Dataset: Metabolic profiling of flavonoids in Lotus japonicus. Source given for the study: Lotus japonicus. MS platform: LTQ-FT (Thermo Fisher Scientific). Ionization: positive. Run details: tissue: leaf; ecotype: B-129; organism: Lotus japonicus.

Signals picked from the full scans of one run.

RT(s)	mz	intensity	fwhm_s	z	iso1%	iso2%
2192	376.0342	3.1e4	4	-	-	-
2193	897.2506	8.6e4	5	1	40	-
2193	889.6249	4.2e4	7	-	-	-
2193	970.4991	2.7e4	7	-	-	-
2193	970.3152	2.6e4	6	-	-	-
2193	378.0300	2.4e4	6	-	-	-
2193	970.6823	2.3e4	9	-	-	-
2194	272.1925	7.9e4	5	-	-	-
2194	261.1320	4.2e4	16	-	-	-
2194	970.4092	3.2e4	6	-	-	-
2195	469.3565	8.4e4	7	1	23	-
2195	711.9671	5.3e4	9	-	-	-
2195	1180.3352	4.2e4	6	-	-	-
2195	821.4243	3.7e4	16	-	-	-
2195	889.4568	3.3e4	7	2	65	-
2195	889.5425	3.2e4	7	3	124	-
2195	821.5775	3.0e4	25	-	-	-
2195	667.4076	2.7e4	8	-	-	-
2195	602.1606	2.5e4	6	-	-	-
2195	970.2262	2.2e4	6	-	-	-
2195	505.3645	2.1e4	5	-	-	-
2195	295.2688	6.6e4	12	-	-	-
2195	762.8226	5.7e4	21	-	-	-
2195	889.3754	2.2e4	10	3	258	-
2196	579.1499	1.3e5	15	1	42	-
2196	821.1931	5.3e4	7	-	-	-
2196	762.6080	5.1e4	12	-	-	-
2197	1159.3571	1.2e5	18	1	30	-
2197	762.9661	4.3e4	14	-	-	-
2197	763.0373	3.1e4	9	-	-	-
2198	712.1020	5.6e4	5	-	-	-
2198	267.2372	3.8e4	9	-	-	-
2199	433.1156	5.2e4	15	1	29	-
2199	376.0346	3.6e4	8	-	-	-
2200	711.8345	5.0e4	6	-	-	-
2200	711.9011	4.6e4	9	-	-	-
2200	480.9870	3.4e4	13	-	-	-
2200	762.4649	2.8e4	9	-	-	-
2200	712.1684	2.4e4	17	-	-	-
2202	250.2106	6.1e4	16	-	-	-
2202	762.8943	3.9e4	17	-	-	-
2202	378.0316	3.3e4	12	-	-	-
2202	821.6549	2.2e4	26	-	-	-
2203	726.2392	6.2e4	16	-	-	-
2203	762.6795	6.0e4	19	-	-	-
2203	376.0344	3.5e4	20	-	-	-
2203	478.9895	2.3e4	13	-	-	-
2204	712.0354	5.1e4	12	-	-	-
2204	711.7674	3.4e4	5	-	-	-
2205	272.1926	9.8e4	25	1	9	-
2205	762.7512	8.2e4	10	-	-	-
2205	762.5364	5.0e4	13	-	-	-
2206	289.5848	9.1e4	23	2	37	-
2206	821.3473	5.8e4	7	-	-	-
2206	970.2264	2.0e4	9	-	-	-
2206	821.2699	5.5e4	10	-	-	-
2206	575.1800	3.3e4	11	1	25	-
2206	578.6773	2.1e4	18	-	-	-
2207	1176.3239	2.6e4	10	2	141	-
2208	579.1531	1.2e5	19	1	19	-
2208	261.1320	4.8e4	43	-	-	-
2208	821.5012	4.0e4	19	-	-	-
2208	889.7928	3.9e4	13	-	-	-
2208	970.5910	2.4e4	16	-	-	-
2209	252.2181	8.0e4	44	1	14	-
2209	1179.3314	7.4e4	12	1	57	27
2209	887.2349	6.9e4	10	2	76	-
2209	602.1603	3.3e4	14	-	-	-
2209	821.1154	3.0e4	5	-	-	-
2210	618.6622	7.5e4	12	2	54	-
2210	889.6251	4.1e4	10	-	-	-
2210	370.6043	3.9e4	13	2	28	-
2210	970.4097	2.7e4	11	-	-	-
2211	579.1935	5.4e4	10	-	-	-
2211	723.1433	3.3e4	14	1	32	57
2211	687.0952	2.2e4	10	-	-	-
2212	601.1570	1.3e5	14	-	-	-
2212	753.3841	2.2e4	6	-	-	-
2213	250.2104	5.7e4	19	-	-	-
2213	519.2101	3.4e4	16	-	-	-
2213	889.4578	2.9e4	14	-	-	-
2213	378.0314	2.8e4	10	-	-	-
2213	699.2695	2.1e4	7	-	-	-
2214	949.2693	4.6e4	8	1	39	-
2214	970.6818	2.9e4	9	-	-	-
2214	475.2201	2.2e4	9	-	-	-
2215	505.3639	7.5e4	28	-	-	-
2215	623.2011	3.1e4	11	-	-	-
2215	958.6720	2.4e4	10	-	-	-
2216	640.2276	3.3e4	12	-	-	-
2216	645.1830	3.1e4	10	-	-	-
2216	753.7423	2.7e4	8	-	-	-
2216	879.2826	2.1e4	15	-	-	-
2217	879.0316	5.4e4	18	-	-	-
2218	606.1937	2.2e4	10	-	-	-
2218	958.9440	3.5e4	13	-	-	-
2218	305.1585	3.1e4	34	-	-	-
2219	958.8542	3.7e4	7	-	-	-
2219	811.2598	3.5e4	8	-	-	-
2219	753.5275	3.2e4	8	-	-	-
2219	959.0345	2.1e4	27	-	-	-
2220	811.4096	3.2e4	5	-	-	-
2220	811.7224	2.0e4	22	-	-	-
2220	879.3664	2.0e4	10	-	-	-
2221	811.4902	5.3e4	12	-	-	-
2221	811.3365	4.1e4	7	-	-	-
2221	878.8641	3.2e4	18	3	109	-
2221	811.5678	3.2e4	24	-	-	-
2221	753.4555	3.0e4	14	-	-	-
2221	783.2395	2.9e4	9	1	47	-
2221	805.2219	2.9e4	8	1	42	-
2222	581.1535	4.6e4	8	1	31	-
2222	378.0312	3.0e4	13	-	-	-
2222	540.6152	2.9e4	42	-	-	-
2222	609.1851	2.8e4	9	1	42	-
2223	878.9477	3.9e4	15	-	-	-
2223	376.0342	3.6e4	17	-	-	-
2223	800.2660	3.1e4	9	1	33	-
2223	878.7804	2.8e4	13	3	160	-
2224	252.2180	8.1e4	29	-	-	-
2226	811.6451	4.4e4	7	-	-	-
2226	267.2370	3.5e4	5	-	-	-
2226	753.5988	3.0e4	17	-	-	-
2227	699.2691	3.1e4	15	1	45	-
2229	295.2685	5.5e4	13	-	-	-
2229	958.7624	3.4e4	21	-	-	-
2229	577.1582	2.7e4	16	-	-	-
2229	271.1854	2.5e4	7	-	-	-
2230	643.3740	3.5e4	7	3	87	-
2230	753.6702	3.0e4	20	-	-	-
2230	448.2198	3.0e4	8	-	-	-
2230	453.1752	2.9e4	8	-	-	-
2230	811.7982	2.4e4	6	-	-	-
2231	610.2876	1.2e5	186	-	-	-
2234	649.2715	3.5e4	9	-	-	-
2234	853.3730	2.6e4	16	-	-	-
2234	627.2896	2.5e4	7	-	-	-
2234	776.0671	2.4e4	18	-	-	-
2234	948.3039	2.2e4	11	-	-	-
2234	853.4729	3.7e4	16	-	-	-
2234	644.3160	2.4e4	6	-	-	-
2235	1125.6938	4.1e4	101	1	23	-
2235	948.0807	2.7e4	23	-	-	-
2235	853.1720	2.5e4	11	2	76	-
2236	470.3594	3.2e4	100	-	-	-
2236	1066.4642	2.0e4	6	-	-	-
2237	654.3008	3.2e4	9	1	25	-
2237	853.5742	3.1e4	10	-	-	-
2237	775.7934	2.4e4	8	-	-	-
2237	711.3117	2.1e4	14	-	-	-
2237	776.1580	2.1e4	8	-	-	-
2238	659.2563	3.1e4	8	-	-	-
2238	711.2285	2.4e4	4	3	104	-
2238	853.2728	2.3e4	23	2	78	-
2239	295.2685	5.2e4	8	-	-	-
2239	935.3876	4.5e4	12	1	53	-
2239	775.8847	3.9e4	11	-	-	-
2239	271.1862	3.4e4	10	-	-	-
2239	775.7023	2.5e4	16	-	-	-
2239	432.0465	2.3e4	29	-	-	-
2239	775.9757	2.2e4	17	-	-	-
2240	344.1355	1.1e5	10	1	15	-
2240	589.1952	3.5e4	9	1	37	-
2240	346.0824	2.6e4	9	2	39	-
2240	509.1337	2.0e4	6	-	-	-
2241	756.2760	9.6e4	11	1	38	9
2241	640.2275	7.9e4	11	1	29	-
2241	645.1828	7.2e4	10	1	32	-
2241	430.0495	4.8e4	14	-	-	-
2242	761.2313	7.3e4	10	1	34	-
2242	623.2009	6.1e4	11	1	30	-
2242	685.2354	3.5e4	14	-	-	-
2242	711.3947	2.3e4	19	-	-	-
2243	605.1899	1.2e5	12	1	28	-
2243	250.2104	5.7e4	19	-	-	-
2243	261.1319	3.6e4	11	-	-	-
2243	947.9699	2.3e4	18	-	-	-
2245	359.1329	4.9e4	13	-	-	-
2246	354.1774	3.9e4	13	1	12	-
2248	667.3013	5.8e4	10	1	31	-
2253	327.1045	7.2e4	5	-	-	-
2253	346.0824	5.8e4	4	2	45	-
2254	328.2344	2.1e4	73	-	-	-
2255	559.1481	3.2e4	11	-	-	-
2255	609.2217	2.8e4	9	-	-	-
2255	835.2374	2.6e4	6	2	89	-
2255	697.1769	2.4e4	10	-	-	-
2256	509.1339	6.5e4	9	2	56	-
2256	346.0826	6.5e4	6	2	40	-
2256	672.1854	6.4e4	6	2	68	-
2256	498.2951	4.7e4	10	1	21	-
2256	599.1411	3.6e4	11	1	29	-
2256	284.2080	3.4e4	38	-	-	-
2256	973.4734	2.3e4	12	2	96	-
2256	1017.2643	2.3e4	7	-	-	-
2256	453.1756	2.2e4	8	-	-	-
2257	715.1264	6.6e4	10	1	44	62
2257	250.2105	5.7e4	5	-	-	-
2257	670.2388	5.2e4	9	1	27	-
2257	707.1321	4.8e4	9	1	38	-
